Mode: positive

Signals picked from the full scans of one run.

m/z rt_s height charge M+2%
822.464 1033 2.1e1 - -
673.601 1033 1.6e1 - -
566.521 1033 7.5e1 - -
443.304 1033 5.6e1 - -
961.493 1033 4.9e1 - -
649.597 1033 4.2e1 - -
597.571 1033 3.8e1 - -
537.485 1033 3.5e1 - -
570.542 1033 2.9e1 - -
717.632 1033 1.7e1 - -
186.144 1033 1.5e1 - -
724.596 1033 1.3e1 - -
496.442 1034 3.3e1 - -
631.556 1034 2.8e1 - -
673.857 1034 1.3e1 - -
552.515 1034 7.2e1 - -
101.075 1034 7.1e1 - -
512.484 1034 3.7e1 - -
520.443 1034 2.8e1 - -
612.608 1034 2.7e1 - -
499.475 1034 1.6e1 - -
136.024 1034 1.3e1 - -
158.963 1035 6.1e1 - -
430.887 1035 5.2e1 - -
540.509 1035 5.2e1 - -
605.549 1035 3.4e1 - -
716.640 1035 2.4e1 - -
542.524 1035 2.4e1 - -
506.431 1035 2.1e1 - -
610.574 1035 7.2e1 - -
636.595 1035 7.1e1 - -
644.553 1035 6.0e1 - -
574.486 1035 4.2e1 - -
663.626 1035 3.4e1 - -
523.460 1035 3.0e1 - -
734.711 1035 2.4e1 - -
529.399 1035 1.4e1 - -
568.544 1036 5.8e1 - -
595.556 1036 4.8e1 - -
658.583 1036 4.6e1 - -
524.487 1036 4.6e1 - -
518.425 1036 2.1e1 - -
514.497 1036 2.1e1 - -
730.686 1036 1.8e1 - -
478.411 1036 1.6e1 - -
609.569 1036 5.2e1 - -
602.526 1036 4.9e1 - -
487.338 1036 3.9e1 - -
934.453 1036 2.8e1 - -
671.587 1036 1.9e1 - -
487.329 1037 4.9e1 - -
593.541 1037 4.8e1 - -
633.566 1037 4.1e1 - -
607.553 1037 3.8e1 - -
661.584 1037 3.3e1 - -
339.335 1037 2.7e1 - -
528.522 1037 2.2e1 - -
650.607 1037 6.5e1 - -
554.527 1037 5.1e1 - -
616.533 1037 5.0e1 - -
422.317 1037 3.0e1 - -
573.476 1037 2.1e1 - -
634.828 1037 1.9e1 - -
775.476 1038 7.7e1 1 -
610.580 1038 7.2e1 - -
273.158 1038 5.1e1 - -
584.569 1038 3.0e1 - -
689.619 1038 2.7e1 - -
544.446 1038 2.7e1 - -
728.655 1038 1.7e1 - -
566.528 1038 7.4e1 - -
676.623 1038 5.1e1 - -
146.984 1038 3.5e1 - -
579.529 1038 3.4e1 - -
653.640 1038 2.7e1 - -
556.546 1038 2.3e1 - -
641.533 1038 2.0e1 - -
629.525 1038 1.7e1 - -
582.550 1039 6.3e1 - -
534.468 1039 4.0e1 - -
442.283 1039 3.8e1 - -
546.460 1039 2.6e1 - -
693.645 1039 2.1e1 - -
419.288 1039 5.5e1 - -
674.606 1039 5.2e1 - -
520.453 1039 3.6e1 - -
129.989 1039 3.3e1 - -
182.189 1039 3.1e1 - -
469.896 1039 3.1e1 - -
563.488 1039 3.1e1 - -
700.628 1039 2.8e1 - -
603.529 1039 2.6e1 - -
541.509 1039 2.6e1 - -
433.303 1039 2.3e1 - -
480.419 1039 2.2e1 - -
637.387 1039 2.1e1 - -
509.451 1039 1.8e1 - -
505.400 1039 1.5e1 - -
618.547 1040 7.8e1 - -
526.497 1040 5.3e1 - -
443.302 1040 4.8e1 - -
811.447 1040 4.7e1 - -
574.501 1040 4.1e1 - -
663.607 1040 3.4e1 - -
691.639 1040 2.6e1 - -
632.566 1040 7.0e1 - -
630.549 1040 6.0e1 - -
637.601 1040 4.2e1 - -
688.625 1040 3.9e1 - -
692.642 1040 3.9e1 - -
661.599 1040 3.2e1 - -
698.596 1041 3.6e1 - -
600.510 1041 3.1e1 - -
146.982 1041 3.0e1 - -
572.466 1041 2.6e1 - -
486.221 1041 1.6e1 - -
197.972 1041 1.6e1 - -
726.620 1041 1.6e1 - -
564.512 1041 7.1e1 - -
662.605 1041 6.4e1 - -
430.886 1041 5.6e1 - -
589.512 1041 3.5e1 - -
628.531 1041 3.4e1 - -
401.914 1041 2.9e1 - -
537.881 1041 2.4e1 - -
607.375 1041 1.4e1 - -
678.622 1042 4.0e1 - -
566.847 1042 3.1e1 - -
498.869 1042 2.8e1 - -
718.666 1042 2.3e1 - -
939.533 1042 1.9e1 - -
773.732 1042 1.5e1 - -
636.586 1042 7.2e1 - -
596.563 1042 6.9e1 - -
568.537 1042 6.2e1 - -
560.481 1042 4.2e1 - -
583.551 1042 3.2e1 - -
536.476 1043 6.0e1 1 -
625.577 1043 3.7e1 - -
663.616 1043 3.1e1 - -
469.892 1043 3.0e1 - -
700.616 1043 2.9e1 - -
701.632 1043 1.8e1 - -
508.907 1043 1.3e1 - -
540.519 1043 4.9e1 - -
575.377 1043 2.9e1 - -
523.471 1043 2.4e1 - -
673.599 1043 2.3e1 - -
660.593 1044 6.3e1 - -
664.624 1044 5.4e1 - -
704.645 1044 3.5e1 - -
584.466 1044 2.5e1 - -
579.522 1044 5.2e1 - -
630.539 1044 5.0e1 - -
496.444 1044 3.3e1 - -
401.922 1044 2.2e1 - -
777.495 1044 1.8e1 - -
590.523 1045 7.1e1 - -
652.618 1045 5.7e1 - -
524.487 1045 4.7e1 - -
690.628 1045 4.4e1 - -
510.460 1045 4.1e1 - -
547.452 1045 3.2e1 - -
629.537 1045 2.2e1 - -
823.476 1045 6.3e1 - -
574.489 1045 4.5e1 - -
672.590 1045 4.1e1 - -
619.557 1045 3.6e1 - -
661.606 1045 2.9e1 - -
694.668 1045 1.9e1 - -
1001.387 1046 6.0e1 - -
676.628 1046 5.0e1 - -
839.388 1046 4.9e1 - -
554.522 1046 4.5e1 - -
846.509 1046 3.0e1 - -
603.529 1046 2.3e1 - -
505.408 1046 1.5e1 - -
632.563 1046 7.2e1 - -
725.358 1046 6.7e1 - -
748.385 1046 6.0e1 - -
548.478 1046 5.2e1 - -
593.542 1046 3.5e1 - -
617.545 1046 3.2e1 - -
480.421 1046 2.4e1 - -
1222.633 1047 3.9e1 - -
584.541 1047 3.6e1 - -
567.530 1047 3.5e1 - -
565.512 1047 3.4e1 - -
556.537 1047 2.7e1 - -
716.656 1047 2.2e1 - -
671.572 1047 1.6e1 - -
359.217 1047 1.4e1 - -
582.557 1047 6.4e1 - -
551.492 1047 3.7e1 - -
535.459 1047 3.4e1 - -
728.655 1047 2.4e1 - -
624.591 1048 6.4e1 - -
659.574 1048 2.9e1 - -
525.485 1048 2.5e1 - -
687.603 1048 2.3e1 - -
